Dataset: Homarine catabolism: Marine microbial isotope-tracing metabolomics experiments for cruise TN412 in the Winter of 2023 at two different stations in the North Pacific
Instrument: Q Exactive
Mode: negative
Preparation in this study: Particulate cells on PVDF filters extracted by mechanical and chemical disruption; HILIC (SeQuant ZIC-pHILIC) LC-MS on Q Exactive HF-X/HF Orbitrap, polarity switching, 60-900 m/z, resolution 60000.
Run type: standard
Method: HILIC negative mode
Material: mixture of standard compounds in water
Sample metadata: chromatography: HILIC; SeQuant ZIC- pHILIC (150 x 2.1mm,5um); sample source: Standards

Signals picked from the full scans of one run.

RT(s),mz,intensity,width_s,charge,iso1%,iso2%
295,273.077,3.7e4,15,-,-,-
296,61.004,8.5e4,16,-,-,-
299,420.117,9.5e4,14,-,-,-
299,227.202,5.4e4,28,-,-,-
300,129.055,4.6e4,27,-,-,-
302,61.027,8.8e4,26,-,-,-
302,135.970,8.4e4,53,-,-,-
303,135.043,1.2e5,27,-,-,-
303,80.011,6.4e4,76,-,-,-
304,141.001,1.4e5,58,-,-,-
304,152.011,7.7e4,15,-,-,-
304,226.989,3.8e4,13,-,-,-
305,328.064,1.0e5,16,-,-,-
305,302.066,9.7e4,19,-,-,-
305,350.072,6.9e4,28,-,-,-
305,228.070,6.0e4,15,-,-,-
305,304.063,3.7e4,8,-,-,-
306,477.178,8.7e4,21,-,-,-
306,499.160,4.8e4,11,-,-,-
307,288.072,1.8e5,25,-,-,-
307,533.187,1.7e5,18,-,-,-
307,311.169,5.2e4,10,-,-,-
307,129.055,5.0e4,19,-,-,-
307,123.055,4.4e4,10,-,-,-
307,124.039,3.9e4,10,-,-,-
311,61.036,9.2e4,27,-,-,-
311,61.005,7.2e4,7,-,-,-
312,109.040,1.9e5,8,-,-,-
312,82.040,1.2e5,4,-,-,-
312,82.029,9.6e4,15,-,-,-
312,92.024,8.8e4,25,-,-,-
312,120.056,6.0e4,11,-,-,-
312,211.278,5.3e4,38,-,-,-
312,71.013,4.8e4,7,-,-,-
313,212.876,6.6e4,30,-,-,-
314,152.038,1.2e5,18,-,-,-
314,117.018,5.4e4,28,-,-,-
314,151.039,4.6e4,32,-,-,-
315,193.974,9.3e4,8,-,-,-
316,398.076,6.7e4,8,-,-,-
316,221.154,5.6e4,22,-,-,-
317,82.960,4.6e4,6,-,-,-
318,298.040,6.1e4,23,-,-,-
319,320.084,1.7e5,21,-,-,-
319,61.027,1.1e5,48,-,-,-
319,283.629,5.5e4,8,-,-,-
319,227.202,4.6e4,5,-,-,-
319,124.037,3.4e4,8,-,-,-
320,95.975,5.3e4,10,-,-,-
320,226.985,3.2e4,9,-,-,-
322,87.008,3.3e4,8,-,-,-
324,445.111,1.3e5,15,-,-,-
324,81.952,9.4e4,11,-,-,-
324,208.921,7.3e4,7,-,-,-
324,61.005,5.7e4,4,-,-,-
325,109.995,2.0e5,12,-,-,-
325,219.000,1.0e5,9,-,-,-
326,228.070,6.3e4,7,-,-,-
327,372.968,6.3e4,14,-,-,-
327,238.127,6.5e4,90,-,-,-
327,402.196,5.5e4,8,-,-,-
327,211.278,4.3e4,16,-,-,-
327,452.070,4.2e4,11,-,-,-
327,171.102,3.4e4,4,-,-,-
329,129.055,3.7e4,15,-,-,-
330,124.036,2.5e4,5,-,-,-
331,282.962,8.3e4,18,-,-,-
333,148.988,6.1e4,23,-,-,-
333,95.975,4.1e4,7,-,-,-
333,339.905,3.9e4,5,-,-,-
335,193.974,5.5e4,8,-,-,-
335,125.035,4.6e4,9,-,-,-
337,145.051,6.8e4,13,-,-,-
337,105.045,5.3e4,5,-,-,-
337,311.169,4.5e4,16,-,-,-
338,121.051,4.1e4,8,-,-,-
339,227.202,4.2e4,10,-,-,-
341,394.002,6.1e4,13,-,-,-
341,146.024,5.5e4,51,-,-,-
342,339.904,4.4e4,13,-,-,-
343,318.737,6.1e4,11,-,-,-
343,438.808,4.3e4,5,-,-,-
343,124.035,3.5e4,11,-,-,-
344,316.739,1.4e5,11,-,-,-
344,61.027,9.6e4,27,-,-,-
344,283.629,6.4e4,15,-,-,-
344,299.876,5.7e4,5,-,-,-
344,311.169,5.2e4,6,-,-,-
344,212.876,5.2e4,49,-,-,-
345,312.871,2.0e5,8,-,-,-
345,500.978,1.0e5,9,-,-,-
345,215.838,7.3e4,18,-,-,-
345,87.008,4.7e4,48,-,-,-
346,300.870,7.3e4,16,-,-,-
346,443.644,4.8e4,14,-,-,-
347,221.154,4.3e4,37,-,-,-
348,74.024,2.0e5,36,-,-,-
348,151.039,5.1e4,27,-,-,-
349,211.882,1.4e5,14,-,-,-
349,152.032,7.4e4,28,-,-,-
349,117.018,4.7e4,5,-,-,-
349,116.933,4.2e4,15,-,-,-
352,61.004,7.3e4,10,-,-,-
353,206.046,7.7e4,32,-,-,-
353,162.959,3.6e4,7,-,-,-
354,141.000,1.1e5,4,-,-,-
354,251.032,5.7e4,11,-,-,-
355,68.013,6.7e4,23,-,-,-
355,140.968,4.5e4,12,-,-,-
355,122.966,4.1e4,13,-,-,-
356,61.036,9.2e4,26,-,-,-
356,92.024,6.9e4,28,-,-,-
356,206.163,4.5e4,18,-,-,-
356,63.991,4.3e4,11,-,-,-
357,82.040,8.1e4,8,-,-,-
357,65.997,8.0e4,19,-,-,-
357,273.077,5.6e4,13,-,-,-
360,226.979,3.5e4,10,-,-,-
360,124.034,2.7e4,11,-,-,-
361,281.249,3.6e4,7,-,-,-
362,143.070,4.1e4,16,-,-,-
363,211.278,5.2e4,32,-,-,-
363,81.045,4.6e4,16,-,-,-
364,120.056,5.2e4,14,-,-,-
364,148.051,3.9e4,11,-,-,-
364,227.202,3.9e4,14,-,-,-
365,283.629,5.1e4,32,-,-,-
365,92.024,5.0e4,6,-,-,-
365,150.066,2.8e4,6,-,-,-
366,179.997,1.7e5,20,-,-,-
367,61.005,4.4e4,10,-,-,-
367,140.968,3.5e4,7,-,-,-
367,94.992,2.9e4,9,-,-,-
369,172.957,7.5e4,42,-,-,-
369,250.996,5.9e4,22,-,-,-
370,105.045,4.1e4,15,-,-,-
370,61.017,1.9e5,7,-,-,-
370,96.008,3.2e4,11,-,-,-
371,227.992,5.9e4,8,-,-,-
373,61.027,1.1e5,21,-,-,-
373,473.283,4.7e4,16,-,-,-
373,144.066,3.2e4,15,-,-,-
375,377.106,1.0e5,16,-,-,-
375,333.043,4.9e4,12,-,-,-
376,167.017,8.3e4,25,-,-,-
376,109.028,3.1e4,17,-,-,-
377,79.956,1.2e5,11,-,-,-
377,61.010,4.9e4,6,-,-,-
377,117.018,4.3e4,24,-,-,-
380,355.025,9.7e4,15,-,-,-
380,339.904,5.3e4,66,-,-,-
381,132.056,1.8e5,4,-,-,-
381,92.049,1.4e5,20,-,-,-
381,134.035,1.0e5,5,-,-,-
381,82.029,9.8e4,7,-,-,-
381,82.040,9.6e4,5,-,-,-
381,123.055,8.8e4,7,-,-,-
381,68.013,6.1e4,5,-,-,-
381,106.980,7.1e4,25,-,-,-
381,74.024,4.9e4,5,-,-,-
381,311.169,4.2e4,17,-,-,-
381,129.055,2.8e4,7,-,-,-
383,125.054,3.4e4,12,-,-,-
384,151.039,4.0e4,11,-,-,-
385,142.050,6.5e4,35,-,-,-
387,141.000,1.6e5,68,-,-,-
388,432.070,6.8e4,16,-,-,-
388,94.029,3.9e4,7,-,-,-
389,61.004,6.9e4,21,-,-,-
389,93.019,4.1e4,6,-,-,-
390,370.975,6.6e4,21,-,-,-
390,211.278,5.5e4,6,-,-,-
390,80.011,4.2e4,12,-,-,-
391,146.024,7.3e4,35,-,-,-
391,82.960,5.4e4,28,-,-,-
391,487.132,1.3e5,14,-,-,-
391,123.027,6.6e4,14,-,-,-
391,110.024,5.6e4,25,-,-,-
391,65.013,5.5e4,5,-,-,-
392,157.011,5.7e4,13,-,-,-
392,115.003,3.7e4,5,-,-,-
394,124.031,3.8e4,25,-,-,-
395,129.055,5.2e4,13,-,-,-
396,265.044,1.8e5,20,-,-,-
396,61.027,1.1e5,15,-,-,-
396,454.150,1.0e5,14,-,-,-
396,488.135,4.8e4,6,-,-,-
397,281.036,6.0e4,16,-,-,-
397,94.029,5.0e4,19,-,-,-
397,227.202,5.0e4,24,-,-,-
397,61.010,3.7e4,10,-,-,-
397,226.972,3.7e4,19,-,-,-
398,305.037,8.6e4,10,-,-,-
398,112.998,6.3e4,18,-,-,-
398,61.011,3.9e4,8,-,-,-
399,307.062,8.9e4,20,-,-,-
400,157.086,4.1e4,9,-,-,-
401,61.003,1.5e5,7,-,-,-
401,82.040,1.9e5,4,-,-,-
401,92.024,1.8e5,4,-,-,-
